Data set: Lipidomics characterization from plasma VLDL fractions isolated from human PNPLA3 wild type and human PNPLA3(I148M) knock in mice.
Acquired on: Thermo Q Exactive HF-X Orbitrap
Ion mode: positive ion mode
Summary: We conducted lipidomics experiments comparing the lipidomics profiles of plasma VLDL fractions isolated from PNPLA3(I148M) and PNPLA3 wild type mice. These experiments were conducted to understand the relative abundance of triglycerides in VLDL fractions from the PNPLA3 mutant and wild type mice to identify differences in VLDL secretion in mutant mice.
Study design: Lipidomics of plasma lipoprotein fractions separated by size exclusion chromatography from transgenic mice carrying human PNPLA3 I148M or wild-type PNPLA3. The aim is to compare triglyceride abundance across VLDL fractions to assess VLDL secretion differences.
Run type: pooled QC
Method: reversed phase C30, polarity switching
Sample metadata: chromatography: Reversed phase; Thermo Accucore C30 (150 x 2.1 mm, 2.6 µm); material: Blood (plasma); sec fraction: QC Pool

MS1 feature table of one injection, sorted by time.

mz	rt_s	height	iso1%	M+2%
760.691	1346	2.2e5	-	-
1066.129	1348	2.2e5	-	-
1007.050	1349	3.2e5	-	-
954.005	1349	2.1e5	-	-
965.039	1350	7.8e5	-	-
1105.194	1350	2.9e5	-	-
1063.112	1350	2.7e5	-	-
908.975	1350	6.4e5	-	-
479.482	1350	3.3e5	-	-
1051.071	1350	2.2e5	-	-
746.675	1352	3.0e5	-	-
995.073	1353	2.5e5	-	-
948.920	1353	2.2e5	-	-
953.002	1353	3.0e5	-	-
1079.102	1353	2.2e5	-	-
451.450	1354	3.4e5	-	-
1023.040	1354	2.4e5	-	-
993.071	1354	7.5e5	-	-
947.915	1354	4.0e5	-	-
946.913	1354	3.8e5	-	-
852.911	1355	2.5e5	-	-
718.617	1355	1.9e5	-	-
1033.062	1356	2.3e5	87	-
951.988	1357	2.3e5	-	-
920.896	1359	5.9e5	70	-
1093.156	1360	2.4e5	-	-
225.096	1360	3.9e5	-	-
967.983	1362	1.9e5	-	-
1012.013	1362	2.5e5	-	-
746.661	1363	3.1e5	-	-
923.956	1363	1.9e5	-	-
491.518	1364	1.9e5	-	-
894.879	1365	3.5e5	63	-
982.035	1365	2.6e5	-	-
993.995	1366	2.0e5	-	-
1009.065	1366	2.7e5	-	-
581.457	1366	1.9e5	-	-
700.606	1368	7.3e5	-	-
981.034	1368	3.0e5	-	-
253.090	1368	6.4e5	-	-
1022.105	1368	4.6e5	-	-
746.676	1368	3.7e5	-	-
1266.130	1368	2.0e5	-	-
1038.098	1369	2.5e5	-	-
255.066	1370	2.1e5	-	-
1094.159	1370	2.0e5	-	-
1108.141	1370	1.9e5	-	-
1050.060	1371	1.9e5	-	-
546.285	1372	4.4e5	-	-
746.663	1372	3.0e5	-	-
992.988	1372	2.5e5	-	-
969.885	1372	2.0e5	-	-
1105.119	1372	1.9e5	-	-
970.006	1373	2.3e5	-	-
568.479	1373	4.3e5	-	-
580.517	1374	2.2e5	-	-
978.002	1374	2.0e5	-	-
532.411	1374	3.5e5	-	-
920.936	1376	1.9e5	-	-
524.455	1377	1.9e5	-	-
1023.104	1378	2.2e5	-	-
1065.126	1379	2.5e5	-	-
1091.142	1380	2.5e5	-	-
746.662	1380	3.2e5	-	-
881.946	1381	3.4e5	26	-
1124.139	1381	2.3e5	-	-
1005.030	1381	2.3e5	-	-
1021.103	1382	6.5e5	-	-
1049.054	1383	2.2e5	-	-
976.999	1384	2.5e5	-	-
1077.164	1384	3.7e5	-	-
415.211	1386	2.5e5	-	-
746.673	1387	4.5e5	-	-
666.602	1388	4.1e5	-	-
581.532	1392	2.8e5	-	-
1107.134	1392	2.2e5	-	-
406.440	1395	2.2e5	-	-
1077.087	1398	2.2e5	-	-
255.066	1399	2.0e5	-	-
214.248	1399	1.9e5	-	-
717.668	1403	1.9e5	-	-
637.594	1404	1.9e5	-	-
1050.136	1405	3.9e5	-	-
255.066	1405	1.9e5	-	-
717.611	1407	5.7e5	-	-
565.537	1408	4.5e5	-	-
430.364	1408	2.1e5	-	-
297.083	1408	2.7e5	-	-
465.448	1409	2.7e5	-	-
507.513	1409	2.7e5	-	-
1064.113	1410	2.1e5	-	-
270.242	1411	2.8e5	-	-
609.563	1411	2.3e5	-	-
209.153	1412	2.1e5	-	-
1061.093	1412	1.9e5	-	-
493.477	1413	3.5e5	-	-
567.477	1413	1.0e6	-	-
994.074	1413	5.5e5	-	-
1036.083	1413	2.2e5	-	-
980.020	1414	2.1e5	-	-
